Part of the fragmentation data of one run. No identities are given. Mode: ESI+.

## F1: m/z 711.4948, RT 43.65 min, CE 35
599.4777 100
613.5685 34
577.5066 10
693.3109 7
631.7888 7
454.3234 6
340.2896 5
253.2403 5
251.1360 4
597.4208 3

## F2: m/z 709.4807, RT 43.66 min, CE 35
597.4982 100
611.4548 2

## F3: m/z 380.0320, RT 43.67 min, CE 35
311.9464 100

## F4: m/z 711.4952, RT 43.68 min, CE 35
599.3873 100
613.4149 6
693.2203 5
507.4446 3

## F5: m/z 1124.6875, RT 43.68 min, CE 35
1066.6433 100
1065.7091 52
1106.6487 27
1105.7854 11
995.6183 8
1038.6122 5
1096.6450 4
994.6047 3
1067.5549 2
864.5498 2

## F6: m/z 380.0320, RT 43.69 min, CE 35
311.9034 100

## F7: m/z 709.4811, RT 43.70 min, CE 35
597.5404 100
611.4308 8
575.3334 4
690.7313 3
505.3829 3
691.8907 3
453.3906 3
487.8426 3
596.0089 2
629.5047 2

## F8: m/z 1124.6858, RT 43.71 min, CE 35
1066.6204 100
1065.6725 73
1106.6565 26
1105.5935 17
995.5504 7
994.5381 5
1038.5758 3
1096.6149 3
1067.6495 2
864.5043 2

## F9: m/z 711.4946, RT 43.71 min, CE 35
599.5997 100
598.9625 14
693.4695 4
613.6214 4
581.4197 2

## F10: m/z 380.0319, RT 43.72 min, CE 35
311.9507 100

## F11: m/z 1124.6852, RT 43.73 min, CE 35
1066.6284 100
1065.6484 28
1106.6709 24
995.6873 6
1105.7938 5
1096.6935 3
1038.7417 3
994.6343 2
864.5040 2

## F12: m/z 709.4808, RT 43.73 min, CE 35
597.4304 100
596.3942 7
575.4481 7
611.5813 5
691.3494 5
673.3251 4
612.3588 4
609.8833 3
501.3895 3
561.9421 3

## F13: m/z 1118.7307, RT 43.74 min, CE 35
1086.7693 100
722.8093 55
650.3947 51
1091.4788 43
1101.9294 41
1090.7614 41
779.2103 39
918.2633 37
544.3192 28
1074.6038 18

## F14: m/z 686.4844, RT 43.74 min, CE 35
668.3820 100
545.2903 91
594.1215 56
599.5602 37
642.1340 33
592.5519 27
365.2331 27
588.7726 25
430.8090 24
588.1599 21

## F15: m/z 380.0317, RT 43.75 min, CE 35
311.9279 100

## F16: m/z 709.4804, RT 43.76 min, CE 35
597.5555 100
596.9124 7
691.5515 7
611.4883 5
620.0009 3
523.3397 3
499.3832 2
541.3783 2

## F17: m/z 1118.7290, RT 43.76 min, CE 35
480.3602 100
1091.7379 88
764.6560 76
1008.7810 73
1007.5232 70
1049.8149 69
654.3887 63
781.3153 62
1089.4995 62
634.4152 52

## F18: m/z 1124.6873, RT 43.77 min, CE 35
1066.6151 100
1065.6263 95
1106.6292 25
1105.6351 21
994.5046 7
995.5464 6
1096.5825 4
1038.6279 3
1095.6506 3
1037.6147 3

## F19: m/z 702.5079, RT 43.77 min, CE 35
446.1383 100
390.1539 84
604.0505 81
500.5002 76
326.0568 60
583.3159 50
590.5309 47
630.2213 45
624.5336 44
601.1735 39

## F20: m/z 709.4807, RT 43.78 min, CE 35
597.4775 100
611.5510 5
691.1716 2

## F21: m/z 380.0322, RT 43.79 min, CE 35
311.9486 100

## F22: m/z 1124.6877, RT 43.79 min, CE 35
1066.6238 100
1065.6536 48
1106.6196 26
1105.6573 11
995.6383 9
1038.6205 4
1096.6311 4
994.4988 4

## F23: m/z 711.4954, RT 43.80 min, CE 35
599.5140 100
692.8918 16
613.3547 11
319.2427 10
357.4200 8
598.6787 8
438.1475 7
473.3078 7
577.6746 6
679.4277 5

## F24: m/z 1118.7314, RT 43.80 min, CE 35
1091.5681 100
1075.7280 52
956.6248 46
910.8149 42
990.5608 42
451.6609 40
1100.5757 19
930.2524 16
908.6082 15
1007.6862 13

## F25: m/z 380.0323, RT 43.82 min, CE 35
311.9451 100

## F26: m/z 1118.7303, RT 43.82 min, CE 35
999.3999 100
588.1599 33
964.6793 27
962.5846 26
624.4322 23
1015.4753 22
632.3093 18
902.7164 12
896.3717 10
1008.8247 8

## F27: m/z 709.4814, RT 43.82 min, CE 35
597.4136 100
611.5059 5
691.4493 2

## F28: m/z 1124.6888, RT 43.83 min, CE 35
1066.6167 100
1065.6436 76
1106.6199 24
1105.6348 17
995.5425 7
994.5007 5
1038.7207 4
1096.5667 3
1037.6693 3
1095.5742 3

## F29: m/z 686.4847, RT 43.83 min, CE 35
668.2871 100
574.4340 89
588.2428 89
476.8637 82
625.8376 49
426.8868 47
617.4106 42
410.2070 35
594.3237 31
301.1074 24

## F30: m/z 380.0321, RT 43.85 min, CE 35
311.9438 100

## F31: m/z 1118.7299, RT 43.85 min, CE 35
910.0630 100
866.1038 90
1047.7418 88
895.8074 84
906.8087 82
551.1497 59
782.3322 47
890.4216 44
863.5540 44
753.5057 43

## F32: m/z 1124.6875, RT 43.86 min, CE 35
1066.6219 100
1065.5975 82
1106.6604 28
1105.6975 17
995.6855 7
994.5724 6
1038.6991 4
1096.7184 3
1095.6956 3
1037.6320 2

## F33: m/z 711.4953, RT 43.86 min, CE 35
599.3009 100
613.5564 21
622.5107 11
455.3177 8
639.7014 7
597.4993 7
615.6673 6
459.0594 5
610.9218 5
529.2515 5

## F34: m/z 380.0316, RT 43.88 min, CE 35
311.9014 100

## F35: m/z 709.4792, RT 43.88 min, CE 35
597.5895 100
596.9367 14
579.5638 4
611.2224 3
691.4873 2
541.4660 2

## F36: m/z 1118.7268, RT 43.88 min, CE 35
1091.5188 100
1020.4437 86
1075.8022 80
934.6254 61
964.8462 38
892.4333 34
948.5118 33
859.3755 19
1088.7666 17
763.7461 17

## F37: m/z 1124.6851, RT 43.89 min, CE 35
1066.6483 100
1065.7869 33
1106.6428 26
1105.7688 10
995.6001 8
1096.7104 4
1038.6592 3
994.6232 3
864.5964 2

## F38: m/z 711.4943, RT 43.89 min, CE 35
599.5364 100
613.2922 22
581.7299 9
693.6251 8
670.2703 7
467.4336 7
577.1347 6
629.3841 6
460.5438 4
696.3596 4

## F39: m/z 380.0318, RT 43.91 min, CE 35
311.9062 100

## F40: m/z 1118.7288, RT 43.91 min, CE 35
1060.3610 100
1089.5447 78
1091.3347 74
875.5441 62
828.5214 60
916.9364 50
665.5789 49
731.5677 46
419.3937 36
1088.7628 31

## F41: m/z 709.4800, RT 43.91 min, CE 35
597.5282 100
596.8765 11
611.4246 10
691.3965 8
665.2771 4
347.3443 4
467.3643 3
541.4632 3
299.2822 3
453.0251 3

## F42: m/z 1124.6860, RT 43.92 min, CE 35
1066.5923 100
1065.5831 51
1106.6179 25
1105.6257 12
995.6235 6
994.8381 6
1096.6523 4
1038.5934 3
864.4971 2

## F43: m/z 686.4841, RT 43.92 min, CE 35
588.5861 100
587.8205 83
573.8283 58
589.6708 53
574.5901 44
668.1496 43
490.4449 38
594.4730 38
417.1360 36
626.1684 36

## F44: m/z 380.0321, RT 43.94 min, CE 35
311.9589 100

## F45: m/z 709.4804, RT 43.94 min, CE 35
597.5506 100
596.9269 52
691.0857 19
611.4450 14
471.3231 10
487.3116 9
677.6978 9
691.7471 9
397.2475 9
638.5118 6

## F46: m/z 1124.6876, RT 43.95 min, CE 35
1066.6342 100
1065.6582 55
1106.6586 25
1105.6956 12
995.6641 7
994.6023 5
1038.6072 4
1096.7109 3
1067.7385 3
1037.6088 3

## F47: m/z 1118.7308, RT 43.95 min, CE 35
1100.9220 100
1091.6436 74
894.7880 73
799.3622 62
1008.4617 46
654.5055 40
832.0573 39
722.4414 26
990.3297 26
992.8369 25

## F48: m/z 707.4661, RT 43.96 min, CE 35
595.5196 100
609.4930 45
577.4724 11
675.3011 8
671.1176 8
509.2841 7
689.4865 7
317.3600 6
690.4517 6
474.0271 6

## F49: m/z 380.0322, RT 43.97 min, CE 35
311.9612 100

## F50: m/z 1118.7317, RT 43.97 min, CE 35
1091.9563 100
1101.6215 84
1045.0656 80
910.5100 70
1075.7974 60
401.1362 51
351.3170 41
878.3281 39
1047.7986 38
976.8472 36

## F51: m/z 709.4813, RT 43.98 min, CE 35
597.4879 100
596.5095 9
523.7021 4
611.4265 3
691.0342 3
575.3742 3
691.6633 2

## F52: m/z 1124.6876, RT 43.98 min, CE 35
1066.5963 100
1065.6560 48
1106.6387 26
1105.6393 12
995.5841 7
1038.6567 4
994.5249 4
1096.6482 3
1095.6654 2

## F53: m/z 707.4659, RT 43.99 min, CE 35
595.4664 100
609.3734 27
689.3760 12
447.1432 8
627.5150 7
468.8416 6
313.1554 5
539.6970 5
613.5319 4
317.2346 4

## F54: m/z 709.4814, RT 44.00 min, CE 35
597.4728 100
611.4857 5
298.8735 4
464.3781 3
690.7618 3
691.6495 3

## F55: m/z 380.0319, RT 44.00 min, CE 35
311.9802 100

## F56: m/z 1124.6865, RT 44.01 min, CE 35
1066.6357 100
1065.6831 88
1105.7683 25
1106.6689 20
995.5741 7
994.5544 6
1038.6023 4
1096.6521 3
1037.6553 3
1095.5684 3

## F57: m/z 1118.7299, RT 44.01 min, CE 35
833.2822 100
1008.8408 59
1061.1570 49
948.5515 49
934.5626 48
762.4202 36
819.5583 33
782.1620 31
812.6016 31
879.5576 28

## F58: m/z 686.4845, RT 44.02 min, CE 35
668.1993 100
574.5120 80
195.2051 76
626.3893 61
641.3313 61
594.2249 55
564.2991 54
275.3251 34
318.2806 29
516.2484 25

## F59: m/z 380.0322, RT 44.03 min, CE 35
311.9493 100

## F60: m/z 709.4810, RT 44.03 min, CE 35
597.5551 100
596.7745 24
611.5192 7
467.3264 5
595.5370 4
453.3572 3
500.3838 3
575.4495 2
629.7140 2
442.3943 2

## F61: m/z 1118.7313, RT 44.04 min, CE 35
1091.8951 100
1091.1393 87
916.7864 74
693.6555 69
962.7932 65
965.4534 56
894.2046 55
524.5503 41
749.3676 37
1004.6101 31

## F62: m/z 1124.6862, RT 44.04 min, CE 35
1066.6411 100
1065.6824 87
1106.5992 26
1105.6340 18
995.6731 7
994.5975 6
1038.6506 4
1096.6404 4
1095.5813 3
863.4695 3

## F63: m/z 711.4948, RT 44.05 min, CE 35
599.4639 100
613.4995 14
302.9509 12
622.5932 8
639.8264 8
373.3828 8
600.1185 7
580.1107 7
617.6666 6
375.3587 6

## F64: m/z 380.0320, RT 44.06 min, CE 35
311.8994 100

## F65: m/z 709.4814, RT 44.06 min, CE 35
597.5659 100
611.3909 13
467.1898 8
391.2350 5
691.5773 5
507.4764 4
278.0573 4
596.2806 4
620.4014 3
352.2784 3

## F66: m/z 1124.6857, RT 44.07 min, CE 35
1066.5669 100
1065.5686 37
1106.6512 27
1105.6497 9
995.6666 6
1096.5847 4
1038.6080 4
994.5557 3
864.5038 2

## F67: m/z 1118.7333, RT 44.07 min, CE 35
782.4941 100
1091.7313 77
947.6248 62
324.3342 39
879.5974 38
1008.8149 36
654.4788 35
1031.7443 34
1058.4769 28
871.0901 28

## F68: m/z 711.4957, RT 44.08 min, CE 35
599.4526 100
613.5119 7
598.7118 5
693.6495 5
449.3751 2

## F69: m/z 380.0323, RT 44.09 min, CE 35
311.9838 100

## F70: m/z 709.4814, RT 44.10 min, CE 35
597.5524 100
596.8478 7
691.3738 3
611.6091 3
579.2681 2

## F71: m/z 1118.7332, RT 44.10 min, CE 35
1091.8293 100
962.8165 82
722.6214 66
1072.1450 50
745.5791 41
1089.9645 36
1075.5192 29
852.4998 21
1007.7672 18
902.6686 17

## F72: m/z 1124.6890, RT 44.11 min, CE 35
1066.6484 100
1065.7135 64
1106.6306 27
1105.6489 14
995.6089 8
994.6085 5
1038.6887 4
1096.7036 4
1037.6459 2
1095.6637 2

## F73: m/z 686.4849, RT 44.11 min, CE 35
588.5060 100
401.0305 51
299.1096 51
640.5293 34
630.4457 26
650.4834 25
668.1114 23
573.4929 23
594.5560 20
654.3023 19

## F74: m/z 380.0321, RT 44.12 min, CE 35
311.8795 100

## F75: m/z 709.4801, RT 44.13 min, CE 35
597.4777 100
611.5379 22
691.6146 19
452.9576 13
629.6047 10
361.8555 6
575.4023 6
467.1567 6
471.1627 5
353.3648 5

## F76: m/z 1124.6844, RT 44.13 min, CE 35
1066.6410 100
1065.5920 65
1106.6366 26
1105.6567 15
995.7197 7
994.6194 6
1038.6675 4
1096.6292 4
1095.6229 3
1037.5812 2

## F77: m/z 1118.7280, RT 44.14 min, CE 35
1090.5671 100
1018.0105 37
910.6305 33
1089.5977 27
1075.4672 23
877.2220 22
1008.4078 21
835.5522 16
780.5004 15
722.7328 12

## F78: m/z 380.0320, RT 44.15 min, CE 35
311.9591 100

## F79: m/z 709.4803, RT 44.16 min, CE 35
597.5739 100
596.7650 7
611.5029 4
691.4247 3
579.5692 3

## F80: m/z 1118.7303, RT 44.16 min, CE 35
1089.4607 100
1000.3405 83
910.6013 82
735.5298 82
603.6508 79
980.6350 78
956.4130 58
962.6957 57
1021.2983 51
1038.7166 51

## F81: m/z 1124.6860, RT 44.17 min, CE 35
1066.6151 100
1065.6260 92
1106.6135 22
1105.6311 22
994.5321 8
995.6279 7
1096.5858 4
1095.5359 3
1037.6292 3
1038.6821 3

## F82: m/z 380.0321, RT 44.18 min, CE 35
311.9727 100

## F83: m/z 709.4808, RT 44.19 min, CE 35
597.4412 100
691.5350 4
579.5518 3
611.4274 2
575.4390 2

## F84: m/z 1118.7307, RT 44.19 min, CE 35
1091.6185 100
961.3727 65
619.3755 59
666.9410 50
1077.7651 49
781.2247 48
877.4244 44
991.3831 38
780.4544 31
816.3053 31

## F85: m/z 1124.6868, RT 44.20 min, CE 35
1066.6035 100
1065.6244 59
1106.6338 27
1105.6669 13
995.6628 8
994.6196 6
1038.6023 4
1095.8783 3
1096.8064 3
1037.6931 2

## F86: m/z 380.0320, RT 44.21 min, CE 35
311.9020 100

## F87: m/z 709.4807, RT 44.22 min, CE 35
597.4415 100
596.4911 8
691.3233 7
611.6512 7
452.9682 4
595.6136 3
467.2469 3
677.5273 3
578.4704 3
497.3668 3

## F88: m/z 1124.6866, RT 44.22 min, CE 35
1066.6018 100
1065.6316 50
1106.6149 23
1105.6453 11
995.6030 7
1096.6090 4
1038.6135 4
994.4963 4
864.6062 2
1037.8091 2

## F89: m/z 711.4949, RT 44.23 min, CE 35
599.4584 100
598.7839 16
581.5666 5
693.6178 4
613.2455 3
597.4936 2

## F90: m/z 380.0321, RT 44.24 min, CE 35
311.9348 100

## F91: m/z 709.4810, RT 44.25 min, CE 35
597.5123 100
611.3528 4
691.5367 3
575.6448 2

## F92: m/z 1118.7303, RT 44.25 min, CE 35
1089.7217 100
606.3359 55
962.5129 54
818.5670 49
1033.8204 43
985.4287 41
906.4729 40
954.5920 39
610.4594 36
669.9736 33

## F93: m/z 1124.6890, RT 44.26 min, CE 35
1066.6422 100
1065.6663 27
1106.6206 23
1105.8126 8
995.5837 7
1038.6191 5
1096.7085 4
1067.6393 3
994.5625 3
1096.0259 2

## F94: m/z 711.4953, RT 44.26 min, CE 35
599.6512 100
599.0289 27
317.2336 4
613.3324 3
563.2689 3
693.6835 3
428.1137 2

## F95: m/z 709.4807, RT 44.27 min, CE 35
597.4433 100
691.3812 3
611.3906 2

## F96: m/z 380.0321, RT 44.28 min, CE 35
311.9248 100

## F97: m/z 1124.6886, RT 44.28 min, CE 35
1066.5908 100
1065.6445 37
1106.6472 25
1105.6407 8
995.5470 7
1038.6284 4
1096.7170 4
1067.6179 3
994.4902 3

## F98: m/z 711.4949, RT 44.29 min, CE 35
599.4738 100
613.3658 27
598.3929 9
581.3878 7
415.2838 5
597.3282 5
481.3781 5
447.6664 5
399.2393 4
579.1745 4

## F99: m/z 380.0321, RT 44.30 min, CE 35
311.9663 100

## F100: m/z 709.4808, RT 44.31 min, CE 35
597.4380 100
691.4211 3

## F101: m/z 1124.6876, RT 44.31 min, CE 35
1066.6238 100
1065.7512 54
1106.6918 24
1105.8236 13
995.6057 8
994.6006 4
1096.6418 4
1038.6221 4
1067.5344 3
864.5715 2

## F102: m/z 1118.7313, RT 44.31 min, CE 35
1091.8152 100
962.0198 76
1033.7588 63
855.9083 48
488.3835 46
722.8163 42
879.4980 42
572.5538 40
783.5642 38
765.5039 34

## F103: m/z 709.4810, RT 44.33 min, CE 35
597.4677 100
691.5375 4
611.4882 4
523.4836 3
453.2692 3
579.3514 2
596.1018 2
541.6191 2

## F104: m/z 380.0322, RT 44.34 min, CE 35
311.9710 100

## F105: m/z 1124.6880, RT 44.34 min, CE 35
1066.6301 100
1065.6885 85
1106.6041 28
1105.6019 20
994.5770 7
995.6189 6
1096.6809 4
1095.5952 4
1037.6279 3
1038.6537 3

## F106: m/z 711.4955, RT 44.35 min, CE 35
599.4786 100
652.2983 7
581.4744 3
613.4385 3
485.3082 2
654.2685 2
473.1517 2
537.0638 2
411.6639 2
543.6806 2

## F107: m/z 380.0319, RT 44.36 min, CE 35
311.9663 100

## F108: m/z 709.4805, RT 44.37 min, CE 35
597.4172 100
611.5471 8
677.4766 5
575.3207 4
691.3399 4
453.4854 4
417.1948 4
493.6869 3
579.4452 3
510.0818 3

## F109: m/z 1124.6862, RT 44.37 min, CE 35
1066.6211 100
1065.7249 97
1106.6165 29
1105.6458 22
995.5791 7
994.5438 7
1096.6249 5
1038.6588 4
1095.6896 3
1037.6462 3

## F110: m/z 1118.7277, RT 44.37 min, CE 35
962.5747 100
1008.5997 89
948.5962 70
1026.8325 64
1090.9374 59
500.5164 54
1039.5410 50
1091.8413 49
985.1581 47
919.5455 46

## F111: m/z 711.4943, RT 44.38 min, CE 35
599.6163 100
613.4648 9
303.0637 3
299.3438 3
565.3469 3

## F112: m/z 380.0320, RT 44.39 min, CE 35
311.9080 100

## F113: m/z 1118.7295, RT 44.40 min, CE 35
1091.6406 100
957.4178 80
512.1954 59
883.5699 48
989.6793 47
1075.7771 43
948.9189 42
669.2584 40
602.2496 37
876.5200 36

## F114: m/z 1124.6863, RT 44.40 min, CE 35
1066.6062 100
1065.5779 33
1106.6472 24
1105.7928 9
995.5908 7
1038.5916 4
1096.6450 4
1067.4612 3
994.6930 3

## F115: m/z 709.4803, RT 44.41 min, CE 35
597.4952 100
691.3968 5
611.2715 3

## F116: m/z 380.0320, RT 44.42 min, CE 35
311.9865 100
311.0782 4

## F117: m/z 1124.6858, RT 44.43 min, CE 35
1066.6215 100
1065.6276 56
1106.6479 23
1105.6992 13
995.6007 8
994.5676 4
1096.7346 4
1038.7390 3
1067.6188 3
1095.7153 2

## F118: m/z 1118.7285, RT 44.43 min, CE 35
1091.5864 100
1090.7930 35
948.6816 21
962.6830 20
920.4827 14
910.5175 13
1047.6967 12
877.4962 10
1082.4763 9
1101.6864 9

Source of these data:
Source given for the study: Brassica oleracea var. capitata
Mass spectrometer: LTQ-FT (Thermo Fisher Scientific)
Sample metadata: tissue: leaf; organism: Brassica oleracea var. capitata; cultivar: K7-705
Dataset: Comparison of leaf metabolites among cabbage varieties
